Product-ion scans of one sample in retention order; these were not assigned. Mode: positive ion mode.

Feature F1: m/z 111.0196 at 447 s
```
84.945 = 62
97.010 = 75
99.013 = 62
100.014 = 100
101.014 = 65
```

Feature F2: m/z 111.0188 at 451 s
```
74.934 = 43
87.008 = 77
88.002 = 100
98.957 = 51
100.014 = 97
111.022 = 80
```

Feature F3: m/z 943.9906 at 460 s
```
161.990 = 5
284.811 = 23
309.166 = 17
591.617 = 15
633.416 = 23
644.789 = 13
681.234 = 5
719.152 = 18
836.211 = 5
910.520 = 25
911.356 = 12
922.500 = 20
937.592 = 7
943.988 = 100
```

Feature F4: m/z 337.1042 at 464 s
```
167.181 = 20
337.101 = 100
```

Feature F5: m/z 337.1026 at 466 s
```
102.060 = 18
185.003 = 5
321.837 = 9
337.105 = 100
```

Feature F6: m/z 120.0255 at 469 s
```
98.009 = 97
106.017 = 100
111.020 = 90
115.963 = 82
```

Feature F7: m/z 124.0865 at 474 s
```
123.088 = 19
123.115 = 23
124.037 = 17
124.089 = 100
```

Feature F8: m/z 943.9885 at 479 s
```
173.158 = 100
191.167 = 52
249.204 = 55
292.764 = 45
365.264 = 30
402.979 = 55
409.893 = 57
414.932 = 50
462.685 = 37
542.391 = 50
563.661 = 73
592.639 = 45
609.920 = 52
617.642 = 42
630.577 = 27
674.555 = 48
728.833 = 55
738.516 = 37
792.517 = 40
812.754 = 87
837.587 = 40
857.408 = 37
904.514 = 45
925.774 = 42
934.228 = 33
934.575 = 80
941.369 = 40
```

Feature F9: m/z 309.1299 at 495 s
```
120.917 = 5
286.852 = 17
309.131 = 100
```

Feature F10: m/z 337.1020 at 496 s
```
99.088 = 18
133.977 = 12
321.201 = 19
335.224 = 12
337.104 = 100
```

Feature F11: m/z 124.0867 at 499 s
```
97.086 = 20
124.087 = 100
```

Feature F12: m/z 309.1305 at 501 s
```
254.107 = 11
254.829 = 31
276.865 = 22
290.882 = 29
309.127 = 100
```

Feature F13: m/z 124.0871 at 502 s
```
116.629 = 4
124.087 = 100
```

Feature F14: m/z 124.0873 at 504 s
```
93.957 = 14
124.086 = 100
```

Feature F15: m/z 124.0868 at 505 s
```
84.070 = 10
124.087 = 100
```

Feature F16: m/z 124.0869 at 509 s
```
123.075 = 16
123.094 = 15
124.041 = 21
124.088 = 100
```

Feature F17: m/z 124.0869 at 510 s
```
122.995 = 3
123.079 = 10
123.849 = 6
124.027 = 9
124.070 = 18
124.088 = 100
```

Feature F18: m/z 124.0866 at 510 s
```
123.033 = 9
123.093 = 20
123.965 = 7
124.087 = 100
124.111 = 12
```

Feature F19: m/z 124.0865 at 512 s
```
105.955 = 15
124.088 = 100
```

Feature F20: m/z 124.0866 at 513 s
```
123.092 = 16
124.040 = 16
124.086 = 100
```

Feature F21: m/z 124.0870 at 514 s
```
123.090 = 23
124.088 = 100
124.140 = 9
```

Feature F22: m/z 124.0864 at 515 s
```
99.887 = 14
124.088 = 100
```

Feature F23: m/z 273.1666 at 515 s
```
107.971 = 16
194.094 = 12
235.298 = 5
254.193 = 15
256.108 = 26
273.166 = 100
```

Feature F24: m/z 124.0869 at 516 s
```
97.336 = 5
124.087 = 100
```

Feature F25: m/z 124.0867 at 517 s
```
94.065 = 15
124.086 = 100
```

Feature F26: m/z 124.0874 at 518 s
```
123.066 = 11
123.092 = 16
124.042 = 9
124.086 = 100
```

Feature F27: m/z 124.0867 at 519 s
```
123.086 = 22
123.963 = 15
124.022 = 18
124.088 = 100
124.133 = 16
```

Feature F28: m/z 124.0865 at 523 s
```
123.053 = 14
123.092 = 21
123.956 = 13
124.086 = 100
```

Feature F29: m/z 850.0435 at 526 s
```
117.091 = 11
173.156 = 15
190.905 = 20
207.115 = 14
233.174 = 12
245.940 = 14
246.915 = 13
283.160 = 14
292.989 = 12
301.957 = 12
319.942 = 16
347.988 = 12
348.958 = 12
382.752 = 11
401.909 = 11
465.349 = 11
471.962 = 11
514.692 = 14
571.005 = 18
675.972 = 16
680.055 = 11
685.420 = 11
695.992 = 12
806.556 = 12
808.008 = 100
808.717 = 13
809.014 = 17
850.047 = 23
```

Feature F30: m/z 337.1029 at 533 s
```
171.058 = 10
200.105 = 18
249.139 = 12
289.089 = 15
335.169 = 12
335.220 = 11
337.102 = 100
```

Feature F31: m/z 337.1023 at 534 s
```
128.109 = 22
190.905 = 13
216.927 = 11
292.150 = 11
313.118 = 13
319.204 = 11
321.314 = 17
337.104 = 100
```

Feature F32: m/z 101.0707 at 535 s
```
100.108 = 43
101.071 = 100
```

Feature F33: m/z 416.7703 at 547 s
```
80.948 = 26
82.947 = 15
190.908 = 14
191.900 = 22
250.079 = 15
369.260 = 33
371.237 = 16
380.806 = 14
396.994 = 19
415.227 = 22
415.266 = 100
```

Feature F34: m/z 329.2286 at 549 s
```
90.981 = 17
160.937 = 4
162.906 = 16
176.125 = 11
190.881 = 14
202.099 = 18
225.042 = 8
244.839 = 18
251.205 = 10
282.896 = 20
287.156 = 14
327.207 = 16
327.258 = 11
327.384 = 13
329.232 = 100
```

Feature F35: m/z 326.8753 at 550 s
```
158.965 = 92
243.880 = 83
261.884 = 100
279.906 = 42
288.923 = 67
310.264 = 71
325.272 = 79
```

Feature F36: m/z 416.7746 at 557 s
```
80.945 = 27
82.941 = 16
90.977 = 16
184.878 = 19
190.899 = 13
191.897 = 13
247.130 = 17
248.862 = 18
256.813 = 28
312.227 = 15
369.259 = 21
369.294 = 25
397.009 = 22
415.260 = 100
```

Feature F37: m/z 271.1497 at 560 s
```
190.127 = 13
247.964 = 23
271.151 = 100
```

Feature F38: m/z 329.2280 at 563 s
```
160.982 = 22
162.906 = 23
184.976 = 16
264.824 = 15
282.842 = 15
302.836 = 17
327.192 = 16
329.231 = 100
```

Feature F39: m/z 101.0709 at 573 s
```
92.495 = 30
101.073 = 100
```

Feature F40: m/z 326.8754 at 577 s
```
90.975 = 100
115.083 = 87
121.106 = 87
132.992 = 65
158.962 = 68
158.980 = 87
176.140 = 55
191.062 = 84
194.986 = 71
211.161 = 58
228.891 = 65
261.072 = 71
287.003 = 68
292.294 = 45
308.956 = 52
309.240 = 100
325.175 = 100
325.254 = 61
325.283 = 84
```

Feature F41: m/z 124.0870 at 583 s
```
83.059 = 5
124.087 = 100
```

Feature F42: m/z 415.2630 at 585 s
```
90.975 = 21
158.962 = 15
161.025 = 19
181.045 = 13
244.751 = 11
250.851 = 26
252.779 = 24
260.946 = 33
292.927 = 15
312.765 = 14
369.263 = 62
370.271 = 21
371.259 = 13
397.402 = 20
413.290 = 14
415.269 = 100
```

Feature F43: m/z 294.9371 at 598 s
```
90.977 = 53
130.872 = 4
158.937 = 10
158.965 = 32
159.968 = 21
174.164 = 20
176.974 = 20
201.983 = 21
226.953 = 100
227.951 = 12
235.243 = 22
237.089 = 20
239.114 = 19
278.152 = 12
293.176 = 13
```

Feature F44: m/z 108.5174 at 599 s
```
87.006 = 84
88.028 = 95
89.952 = 86
90.948 = 51
90.992 = 100
91.967 = 81
94.942 = 57
96.012 = 86
97.006 = 51
98.014 = 92
104.992 = 30
```

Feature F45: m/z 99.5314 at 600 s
```
74.938 = 14
79.003 = 40
79.020 = 52
87.004 = 53
87.993 = 6
88.006 = 26
88.022 = 46
92.946 = 21
97.009 = 47
97.030 = 100
97.987 = 10
```

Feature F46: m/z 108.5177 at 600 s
```
87.004 = 40
88.002 = 50
89.003 = 46
89.961 = 43
90.948 = 32
95.033 = 46
98.014 = 44
98.963 = 100
100.012 = 90
106.016 = 57
```

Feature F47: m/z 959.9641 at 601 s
```
120.946 = 5
311.179 = 11
438.160 = 18
581.238 = 21
581.930 = 12
723.698 = 33
826.518 = 19
866.506 = 7
885.509 = 28
899.227 = 24
906.438 = 13
936.829 = 13
945.419 = 8
958.021 = 19
959.965 = 100
```

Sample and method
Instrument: maXis
Study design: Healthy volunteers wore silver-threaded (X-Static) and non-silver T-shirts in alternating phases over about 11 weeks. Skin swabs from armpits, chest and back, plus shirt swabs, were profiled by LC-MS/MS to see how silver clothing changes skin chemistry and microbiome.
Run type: blank
Method: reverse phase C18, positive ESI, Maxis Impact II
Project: Lululemon clothes study
Keywords: clothes, beauty
MassIVE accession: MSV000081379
